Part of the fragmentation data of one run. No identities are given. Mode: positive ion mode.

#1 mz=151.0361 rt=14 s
80.983 = 4 / 82.014 = 18 / 84.014 = 4 / 86.992 = 40 / 87.999 = 5 / 97.988 = 6 / 100.024 = 24 / 102.020 = 6 / 105.003 = 100 / 107.004 = 6 / 110.009 = 11 / 118.036 = 15 / 123.014 = 58 / 124.020 = 8 / 125.013 = 5 / 128.021 = 36 / 129.029 = 4 / 146.030 = 15

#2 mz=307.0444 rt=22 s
104.106 = 9 / 123.066 = 23 / 124.052 = 12 / 130.092 = 10 / 139.040 = 15 / 158.918 = 12 / 159.027 = 15 / 162.050 = 14 / 169.988 = 17 / 174.997 = 13 / 176.040 = 12 / 181.058 = 10 / 184.018 = 21 / 185.959 = 59 / 206.934 = 12 / 213.957 = 13 / 227.005 = 16 / 307.046 = 100

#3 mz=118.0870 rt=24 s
82.065 = 7 / 118.088 = 100

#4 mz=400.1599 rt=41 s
90.055 = 24 / 94.038 = 2 / 119.034 = 2 / 132.077 = 37 / 137.046 = 100 / 138.048 = 4 / 229.025 = 2 / 269.093 = 3

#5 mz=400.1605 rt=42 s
84.041 = 2 / 84.958 = 2 / 87.055 = 4 / 90.054 = 31 / 114.064 = 6 / 115.066 = 2 / 120.080 = 3 / 132.077 = 71 / 137.046 = 100 / 138.048 = 3 / 154.947 = 2 / 177.031 = 2 / 184.010 = 2 / 244.951 = 2 / 269.078 = 3

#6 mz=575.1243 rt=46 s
85.025 = 14 / 112.052 = 13 / 137.047 = 72 / 148.004 = 18 / 159.030 = 22 / 166.091 = 13 / 169.984 = 15 / 175.003 = 16 / 176.004 = 16 / 177.030 = 17 / 184.070 = 18 / 191.021 = 12 / 207.024 = 12 / 261.912 = 12 / 306.092 = 12 / 307.046 = 100 / 351.015 = 14 / 362.000 = 12

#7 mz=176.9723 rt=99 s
83.953 = 6 / 86.994 = 6 / 91.053 = 7 / 100.076 = 11 / 101.984 = 5 / 104.008 = 4 / 122.022 = 6 / 130.066 = 100 / 131.068 = 6 / 149.020 = 7 / 158.065 = 19 / 159.065 = 7

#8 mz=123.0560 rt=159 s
80.048 = 25 / 123.055 = 100

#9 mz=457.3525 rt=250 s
79.058 = 6 / 119.087 = 7 / 125.001 = 7 / 131.079 = 8 / 137.091 = 7 / 141.023 = 6 / 151.111 = 6 / 183.095 = 7 / 192.000 = 7 / 210.133 = 6 / 211.066 = 6 / 214.096 = 7 / 215.027 = 6 / 225.947 = 7 / 330.306 = 7 / 359.136 = 6 / 455.213 = 6 / 457.350 = 100

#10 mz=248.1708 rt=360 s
107.056 = 23 / 123.987 = 6 / 124.087 = 100 / 125.085 = 15 / 125.872 = 6 / 148.083 = 5 / 149.086 = 4 / 158.080 = 4 / 164.077 = 7 / 165.115 = 6 / 166.118 = 12 / 177.119 = 7 / 187.085 = 6 / 206.140 = 8

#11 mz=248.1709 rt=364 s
83.059 = 4 / 84.045 = 3 / 107.060 = 11 / 124.087 = 100 / 148.088 = 19 / 149.089 = 4 / 150.126 = 4 / 173.098 = 3 / 189.113 = 3 / 206.139 = 9 / 220.079 = 2

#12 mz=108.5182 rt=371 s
83.998 = 12 / 86.940 = 11 / 88.008 = 20 / 89.949 = 10 / 92.950 = 6 / 92.974 = 10 / 97.012 = 92 / 102.013 = 10 / 104.954 = 21 / 105.990 = 4 / 106.015 = 100 / 106.091 = 9

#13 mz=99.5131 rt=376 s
74.935 = 17 / 88.004 = 60 / 90.948 = 18 / 92.948 = 49 / 97.010 = 100 / 98.010 = 47

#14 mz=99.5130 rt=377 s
74.934 = 5 / 87.003 = 25 / 88.006 = 11 / 92.949 = 11 / 97.010 = 100 / 98.012 = 20

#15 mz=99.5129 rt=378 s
87.005 = 5 / 89.078 = 11 / 92.947 = 10 / 96.929 = 4 / 96.945 = 7 / 97.010 = 100 / 97.063 = 14 / 98.010 = 26

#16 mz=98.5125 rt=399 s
87.004 = 73 / 90.949 = 62 / 94.010 = 13 / 96.010 = 100

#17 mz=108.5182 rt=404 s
75.000 = 5 / 87.007 = 100 / 88.947 = 11 / 95.013 = 9 / 96.010 = 88 / 97.009 = 16 / 97.952 = 9 / 99.947 = 12

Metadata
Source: Mus musculus
MS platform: maXis
Health: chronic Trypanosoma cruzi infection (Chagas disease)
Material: heart tissue
Study: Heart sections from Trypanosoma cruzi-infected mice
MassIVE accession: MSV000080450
